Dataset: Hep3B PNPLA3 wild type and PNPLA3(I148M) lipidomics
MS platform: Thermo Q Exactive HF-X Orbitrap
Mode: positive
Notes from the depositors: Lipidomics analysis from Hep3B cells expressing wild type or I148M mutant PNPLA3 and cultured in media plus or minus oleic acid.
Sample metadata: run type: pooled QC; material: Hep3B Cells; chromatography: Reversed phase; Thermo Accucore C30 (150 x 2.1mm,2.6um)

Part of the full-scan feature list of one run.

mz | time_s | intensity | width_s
913.5782 | 721 | 9.6e5 | 6
1496.0695 | 721 | 9.3e5 | 9
1575.1211 | 721 | 8.3e5 | 8
930.6053 | 722 | 2.8e6 | 6
1558.0816 | 722 | 1.1e6 | 7
816.6212 | 722 | 6.7e5 | 12
772.6675 | 723 | 1.4e6 | 9
1582.1757 | 723 | 9.3e5 | 9
615.4865 | 723 | 7.2e5 | 25
659.5132 | 723 | 6.7e5 | 25
692.5582 | 724 | 4.2e6 | 18
824.6068 | 724 | 1.7e6 | 17
791.5369 | 724 | 1.6e6 | 7
1578.1419 | 724 | 1.3e6 | 14
482.4048 | 724 | 1.3e6 | 25
1560.0998 | 724 | 1.2e6 | 8
674.5100 | 724 | 7.7e5 | 10
627.5340 | 725 | 5.3e6 | 10
589.5185 | 725 | 2.8e6 | 8
1498.0814 | 725 | 1.2e6 | 7
766.3450 | 725 | 8.1e5 | 16
790.5356 | 727 | 3.2e6 | 11
714.6588 | 727 | 1.4e6 | 8
752.5207 | 727 | 1.2e6 | 6
540.4467 | 727 | 1.2e6 | 29
850.5595 | 727 | 1.1e6 | 13
1528.1239 | 727 | 7.3e5 | 8
804.5506 | 727 | 7.0e5 | 20
1565.1342 | 727 | 6.9e5 | 11
582.5087 | 728 | 7.2e5 | 14
452.3939 | 728 | 5.7e5 | 23
792.5898 | 728 | 6.3e6 | 18
1313.1060 | 728 | 1.0e6 | 6
1522.0824 | 728 | 1.0e6 | 9
1332.0797 | 728 | 9.8e5 | 6
1344.0784 | 728 | 9.4e5 | 8
1370.0946 | 728 | 6.9e5 | 7
716.5578 | 729 | 5.0e6 | 18
264.2684 | 729 | 3.7e6 | 7
502.4979 | 729 | 3.5e6 | 8
713.6548 | 729 | 3.0e6 | 10
776.5165 | 729 | 1.6e6 | 4
848.6173 | 729 | 1.2e6 | 20
1124.9762 | 729 | 1.2e6 | 9
1318.0624 | 729 | 7.5e5 | 5
1292.0471 | 729 | 7.4e5 | 6
880.5895 | 729 | 5.6e5 | 3
613.5186 | 730 | 4.9e6 | 6
576.4751 | 730 | 3.3e6 | 8
703.6250 | 730 | 2.3e6 | 25
1076.0309 | 730 | 1.5e6 | 5
282.2788 | 730 | 1.2e6 | 9
1500.0944 | 730 | 1.2e6 | 15
724.6043 | 730 | 9.9e5 | 19
1509.0723 | 730 | 7.7e5 | 5
490.4979 | 730 | 7.3e5 | 4
890.6558 | 730 | 6.2e5 | 9
582.5564 | 731 | 3.5e6 | 6
1306.0639 | 731 | 1.7e6 | 8
687.6311 | 731 | 1.2e6 | 25
644.4937 | 731 | 1.1e6 | 31
1564.1264 | 731 | 8.6e5 | 10
684.6110 | 731 | 8.3e5 | 27
246.1010 | 731 | 7.7e5 | 41
639.5341 | 731 | 7.1e5 | 10
214.4479 | 732 | 1.3e6 | 10
702.6514 | 732 | 1.1e6 | 57
658.5955 | 732 | 5.7e5 | 19
864.5744 | 733 | 1.3e6 | 11
887.6353 | 733 | 1.2e6 | 15
778.5503 | 733 | 9.3e5 | 7
468.3890 | 733 | 6.1e5 | 21
776.5439 | 734 | 5.1e6 | 12
591.5340 | 734 | 2.0e6 | 13
641.5493 | 734 | 1.2e6 | 6
587.4642 | 734 | 8.8e5 | 10
1078.7244 | 734 | 8.7e5 | 7
693.6858 | 734 | 8.5e5 | 7
526.5191 | 734 | 6.3e5 | 3
849.6203 | 734 | 5.5e5 | 19
918.6064 | 734 | 2.2e6 | 6
657.5925 | 734 | 1.1e6 | 31
658.5401 | 734 | 1.0e6 | 7
631.5564 | 734 | 6.7e5 | 5
838.5584 | 735 | 7.7e6 | 10
886.6315 | 735 | 2.3e6 | 14
556.4414 | 735 | 1.1e6 | 56
642.5539 | 735 | 9.1e5 | 5
496.4204 | 735 | 9.1e5 | 20
901.5777 | 735 | 6.4e5 | 7
836.5433 | 736 | 3.5e6 | 14
777.5478 | 736 | 2.4e6 | 11
274.2737 | 736 | 1.7e6 | 16
512.4155 | 736 | 1.0e6 | 25
719.6073 | 736 | 9.9e5 | 15
746.6310 | 736 | 8.9e5 | 4
805.5541 | 736 | 5.6e5 | 12
665.6548 | 737 | 1.8e6 | 28
667.6130 | 737 | 1.7e6 | 28
699.6032 | 737 | 1.0e6 | 31
772.6670 | 737 | 7.2e5 | 9
753.6467 | 737 | 6.0e5 | 6
665.5982 | 738 | 1.5e6 | 22
729.6601 | 738 | 1.2e6 | 18
718.6452 | 739 | 9.6e5 | 28
681.6500 | 740 | 5.3e6 | 31
844.5838 | 740 | 2.3e6 | 8
526.4311 | 740 | 1.7e6 | 41
683.6079 | 740 | 1.5e6 | 31
821.5839 | 740 | 1.3e6 | 12
742.5733 | 740 | 1.2e6 | 21
703.6547 | 740 | 5.8e5 | 18
608.5245 | 741 | 7.9e5 | 8
613.4798 | 741 | 5.8e5 | 6
791.5714 | 741 | 5.7e5 | 12
614.4832 | 742 | 1.9e6 | 36
745.6559 | 742 | 1.8e6 | 14
666.6582 | 742 | 8.9e5 | 26
854.6366 | 742 | 5.9e5 | 12
702.6216 | 743 | 7.3e6 | 29
577.5184 | 743 | 1.6e6 | 12
600.4676 | 743 | 1.1e6 | 29
829.6257 | 743 | 5.6e5 | 14
832.5822 | 743 | 7.1e6 | 34
723.6016 | 743 | 2.0e6 | 20
707.6045 | 743 | 1.2e6 | 20
801.6094 | 743 | 9.1e5 | 13
666.6010 | 743 | 8.3e5 | 14
784.5008 | 743 | 7.6e5 | 7
704.5547 | 743 | 5.6e5 | 7
810.5114 | 743 | 5.5e5 | 6
718.5735 | 744 | 6.6e6 | 16
744.5887 | 744 | 2.0e6 | 10
658.5094 | 744 | 1.5e6 | 61
586.5167 | 744 | 1.2e6 | 5
628.4991 | 744 | 1.2e6 | 20
848.5565 | 744 | 9.2e5 | 8
743.5768 | 744 | 6.4e5 | 11
719.6480 | 744 | 6.0e5 | 17
570.4573 | 745 | 1.8e6 | 27
882.5972 | 745 | 1.6e6 | 5
856.5822 | 746 | 4.7e6 | 5
858.5967 | 746 | 3.0e6 | 6
820.6212 | 746 | 1.0e6 | 7
604.5372 | 746 | 8.0e5 | 5
546.5241 | 747 | 3.4e6 | 8
780.5888 | 747 | 1.0e6 | 5
740.4210 | 748 | 4.7e6 | 7
728.7854 | 748 | 4.6e6 | 10
655.5652 | 748 | 3.3e6 | 5
1568.1583 | 748 | 3.1e6 | 4
757.6190 | 748 | 3.0e6 | 4
564.5343 | 748 | 2.8e6 | 6
772.5250 | 748 | 2.6e6 | 4
1516.1308 | 748 | 2.0e6 | 7
227.0701 | 748 | 1.1e6 | 47
778.6076 | 748 | 1.0e6 | 4
932.6223 | 749 | 4.0e6 | 6
729.7780 | 749 | 2.3e6 | 5
741.4357 | 749 | 2.3e6 | 5
1506.1427 | 749 | 1.8e6 | 4
1465.1661 | 749 | 1.7e6 | 4
1518.1417 | 750 | 2.7e6 | 5
1594.1792 | 750 | 2.5e6 | 7
1502.1178 | 750 | 2.3e6 | 5
1530.1381 | 750 | 1.6e6 | 6
601.5186 | 750 | 1.1e6 | 5
906.6064 | 751 | 6.2e6 | 7
1542.1426 | 751 | 2.3e6 | 14
736.6150 | 751 | 1.9e6 | 6
798.5390 | 751 | 1.8e6 | 24
629.5499 | 752 | 4.9e6 | 7
1649.1567 | 752 | 2.5e6 | 5
1533.1560 | 752 | 2.3e6 | 5
1138.8584 | 752 | 1.7e6 | 5
795.5699 | 753 | 5.6e6 | 29
1531.1474 | 753 | 2.7e6 | 8
889.5793 | 753 | 2.6e6 | 6
1545.1612 | 755 | 3.1e6 | 14
1151.3629 | 755 | 2.5e6 | 7
1528.1299 | 756 | 3.8e6 | 9
760.4108 | 756 | 3.5e6 | 5
1531.6527 | 756 | 3.4e6 | 11
214.4487 | 757 | 4.1e6 | 3
1900.4542 | 757 | 2.7e6 | 6
755.4779 | 757 | 6.5e6 | 10
767.7716 | 757 | 6.4e6 | 10
760.9891 | 757 | 3.9e6 | 11
783.6378 | 757 | 1.5e6 | 10
651.5350 | 758 | 5.9e6 | 5
1544.6588 | 758 | 2.3e6 | 9
779.5588 | 758 | 2.3e6 | 6
761.9659 | 758 | 1.8e6 | 9
1578.1462 | 759 | 6.1e6 | 8
214.4449 | 759 | 5.1e6 | 10
771.5749 | 759 | 2.3e6 | 13
1152.3653 | 760 | 2.6e6 | 9
1913.4646 | 760 | 2.1e6 | 7
302.7902 | 760 | 1.9e6 | 24
728.6031 | 760 | 1.7e6 | 4
692.5221 | 762 | 6.5e6 | 9
910.6461 | 762 | 2.5e6 | 5
1558.1648 | 762 | 2.5e6 | 9
1558.6611 | 763 | 1.9e6 | 6
1568.1591 | 763 | 1.7e6 | 10
840.5746 | 763 | 6.3e6 | 8
787.4940 | 763 | 2.7e6 | 15
785.0838 | 763 | 2.7e6 | 7
908.6231 | 764 | 2.1e6 | 5
1570.6729 | 764 | 1.7e6 | 6
631.5656 | 764 | 1.4e6 | 4
780.1901 | 765 | 5.8e6 | 15
794.1051 | 765 | 2.5e6 | 15
786.2092 | 765 | 2.3e6 | 8
788.0171 | 765 | 1.1e6 | 6
793.0861 | 766 | 5.1e6 | 12
786.7105 | 766 | 4.9e6 | 6
781.1808 | 766 | 2.6e6 | 15
760.7343 | 766 | 1.3e6 | 4
882.6063 | 767 | 5.3e6 | 7
786.7583 | 767 | 2.4e6 | 7
865.5781 | 767 | 1.9e6 | 9
1436.0679 | 768 | 5.8e6 | 7
814.5585 | 768 | 3.2e6 | 10
606.5526 | 768 | 2.8e6 | 8
751.5448 | 768 | 2.1e6 | 14
734.5299 | 768 | 1.6e6 | 7
750.5425 | 769 | 2.1e6 | 6
740.5193 | 770 | 4.0e6 | 7
824.5558 | 770 | 2.2e6 | 11
839.6247 | 770 | 1.8e6 | 14
1570.1766 | 770 | 2.4e6 | 23
1508.1466 | 770 | 1.2e6 | 7
761.6685 | 771 | 2.6e6 | 5
780.5531 | 772 | 1.3e6 | 8
663.4528 | 772 | 1.1e6 | 11
824.6165 | 773 | 1.2e6 | 8
838.6225 | 774 | 5.2e6 | 28
1596.1917 | 774 | 3.7e6 | 13
964.9085 | 775 | 3.0e6 | 7
866.5896 | 775 | 2.9e6 | 9
738.6508 | 776 | 2.3e6 | 7
750.5276 | 776 | 2.2e6 | 5
1881.3957 | 776 | 1.5e6 | 5
1510.0829 | 776 | 1.2e6 | 7
765.5450 | 776 | 9.9e5 | 4
1597.1980 | 777 | 3.6e6 | 14
1541.1228 | 777 | 1.3e6 | 10
1005.8571 | 778 | 2.1e6 | 10
1000.8994 | 778 | 2.0e6 | 10
1486.0837 | 779 | 2.5e6 | 12
1534.0956 | 779 | 1.4e6 | 8
654.5527 | 779 | 1.1e6 | 6
909.6226 | 779 | 1.1e6 | 7
1917.8982 | 780 | 1.4e6 | 5
1908.3808 | 780 | 1.4e6 | 5
768.7084 | 780 | 1.2e6 | 7
788.6505 | 780 | 9.7e5 | 9
732.5880 | 780 | 9.3e5 | 19
1578.1464 | 781 | 5.9e6 | 9
579.5341 | 781 | 1.8e6 | 9
1605.1655 | 781 | 1.6e6 | 10
1908.8778 | 781 | 1.4e6 | 5
1931.8775 | 781 | 1.4e6 | 5
1006.8610 | 781 | 1.4e6 | 12
775.8314 | 782 | 2.4e6 | 6
763.3585 | 782 | 2.4e6 | 6
1919.8749 | 782 | 2.2e6 | 5
908.6216 | 782 | 1.6e6 | 9
1502.1154 | 782 | 1.5e6 | 10
800.6142 | 782 | 1.1e6 | 8
1940.8934 | 782 | 9.4e5 | 7
1558.0972 | 783 | 7.2e6 | 8
762.3691 | 783 | 4.6e6 | 6
774.8129 | 783 | 4.4e6 | 7
1929.8968 | 783 | 1.7e6 | 7
1930.4007 | 783 | 1.4e6 | 5
1542.1413 | 783 | 1.1e6 | 21
534.5242 | 783 | 9.1e5 | 10
963.9048 | 783 | 4.5e6 | 11
1517.1286 | 783 | 1.0e6 | 10
820.5840 | 784 | 5.6e6 | 8
806.5055 | 784 | 2.0e6 | 8
1931.3771 | 784 | 1.5e6 | 4
630.5443 | 784 | 1.3e6 | 8
1503.1185 | 784 | 1.2e6 | 10
1562.1158 | 785 | 6.5e6 | 12
631.5653 | 785 | 2.1e6 | 13
1550.1188 | 785 | 1.1e6 | 10
1561.1097 | 786 | 1.6e6 | 8
540.5346 | 786 | 1.4e6 | 6
1576.1351 | 786 | 1.2e6 | 9
762.5498 | 786 | 6.6e5 | 15
653.5494 | 787 | 3.2e6 | 10
1581.1662 | 787 | 2.9e6 | 17
777.5642 | 787 | 1.9e6 | 10
578.5221 | 787 | 1.3e6 | 5
1584.1152 | 787 | 1.2e6 | 11
867.5933 | 787 | 1.2e6 | 9
888.6464 | 787 | 1.1e6 | 10
641.5134 | 787 | 9.4e5 | 10
1588.1304 | 787 | 9.1e5 | 6
786.6664 | 788 | 3.7e6 | 16
760.6663 | 788 | 2.6e6 | 17
751.5940 | 788 | 1.4e6 | 11
1599.2116 | 788 | 8.9e5 | 11
1543.1477 | 788 | 7.5e5 | 10
749.5484 | 788 | 5.8e5 | 5
339.2891 | 789 | 2.4e6 | 10
793.0921 | 789 | 2.0e6 | 7
828.5736 | 789 | 1.6e6 | 8
781.1812 | 789 | 1.0e6 | 12
767.7695 | 789 | 9.4e5 | 7
755.4801 | 789 | 8.9e5 | 8
679.4691 | 789 | 7.1e5 | 4
538.5387 | 789 | 7.0e5 | 68
754.5323 | 789 | 6.6e5 | 7
658.5399 | 790 | 7.1e6 | 11
812.5433 | 790 | 2.3e6 | 22
799.5446 | 790 | 1.9e6 | 11
658.5097 | 790 | 1.7e6 | 49
667.5287 | 790 | 1.6e6 | 8
1585.1204 | 790 | 1.0e6 | 13
778.5650 | 790 | 9.0e5 | 9
663.4950 | 790 | 6.9e5 | 7
733.6210 | 791 | 6.6e6 | 12
750.5917 | 791 | 5.1e6 | 17
816.5759 | 791 | 4.8e6 | 25
832.5821 | 791 | 4.1e6 | 11
689.5115 | 791 | 2.1e6 | 9
858.5969 | 791 | 8.8e5 | 11
838.5568 | 791 | 7.7e5 | 19
787.0020 | 791 | 7.4e5 | 8
732.6109 | 791 | 6.5e5 | 29
787.5189 | 791 | 1.8e6 | 22
825.5596 | 791 | 1.7e6 | 21
1475.1045 | 791 | 1.4e6 | 7
1449.0883 | 791 | 1.2e6 | 5
804.6210 | 791 | 1.1e6 | 11
775.5615 | 792 | 6.5e5 | 8
550.6284 | 793 | 2.0e6 | 11
787.6887 | 793 | 1.9e6 | 19
705.4845 | 793 | 1.4e6 | 9
786.4662 | 793 | 8.9e5 | 8
785.0850 | 793 | 6.0e5 | 7
828.5061 | 793 | 5.9e5 | 8
786.5323 | 794 | 2.9e6 | 17
1515.1156 | 794 | 8.2e5 | 7
786.9959 | 794 | 6.7e5 | 4
1531.1507 | 795 | 3.7e6 | 10
1505.1356 | 795 | 2.2e6 | 10
282.2789 | 795 | 1.3e6 | 10
795.6081 | 795 | 1.2e6 | 13
1535.1041 | 795 | 9.1e5 | 7
782.5057 | 795 | 5.6e5 | 10
1560.1954 | 795 | 5.6e5 | 28
766.5355 | 796 | 6.1e6 | 10
1488.1001 | 796 | 3.2e6 | 6
313.2735 | 796 | 1.5e6 | 15
551.5035 | 796 | 1.1e6 | 10
1518.1451 | 796 | 1.0e6 | 8
1335.8503 | 796 | 1.0e6 | 5
798.0917 | 796 | 8.2e5 | 6
1553.1345 | 796 | 7.8e5 | 8
753.5499 | 797 | 1.8e6 | 7
788.5197 | 797 | 9.6e5 | 8
1479.1191 | 797 | 6.4e5 | 10
809.6500 | 797 | 3.0e6 | 19
566.5502 | 797 | 1.4e6 | 7
752.5592 | 797 | 8.1e5 | 10
703.5741 | 798 | 1.2e6 | 34
1148.7657 | 798 | 1.1e6 | 6
688.5205 | 798 | 9.3e5 | 18
840.5750 | 799 | 1.5e6 | 12
825.6189 | 799 | 1.0e6 | 24
615.4868 | 799 | 6.4e5 | 24
796.0749 | 800 | 7.5e5 | 11
842.5877 | 800 | 7.0e5 | 14
870.5523 | 800 | 6.3e5 | 18
824.5562 | 801 | 3.1e6 | 21
631.5657 | 802 | 7.3e6 | 6
891.5956 | 802 | 2.7e6 | 6
830.6378 | 802 | 2.0e6 | 20
799.6018 | 802 | 1.4e6 | 30
804.5745 | 802 | 1.1e6 | 22
876.5695 | 802 | 9.5e5 | 18
786.4655 | 802 | 7.2e5 | 4
908.6218 | 803 | 7.5e6 | 6
1279.8245 | 803 | 1.8e6 | 6
759.6362 | 803 | 1.0e6 | 13
841.5796 | 803 | 6.5e5 | 15
570.4573 | 804 | 2.0e6 | 82
771.6349 | 804 | 1.3e6 | 13
913.5770 | 804 | 9.0e5 | 8
483.4083 | 804 | 5.8e5 | 11
798.5961 | 804 | 3.3e6 | 33
798.5410 | 804 | 2.1e6 | 23
745.6569 | 804 | 1.6e6 | 19
1027.9123 | 804 | 8.3e5 | 24
829.6785 | 804 | 8.0e5 | 11
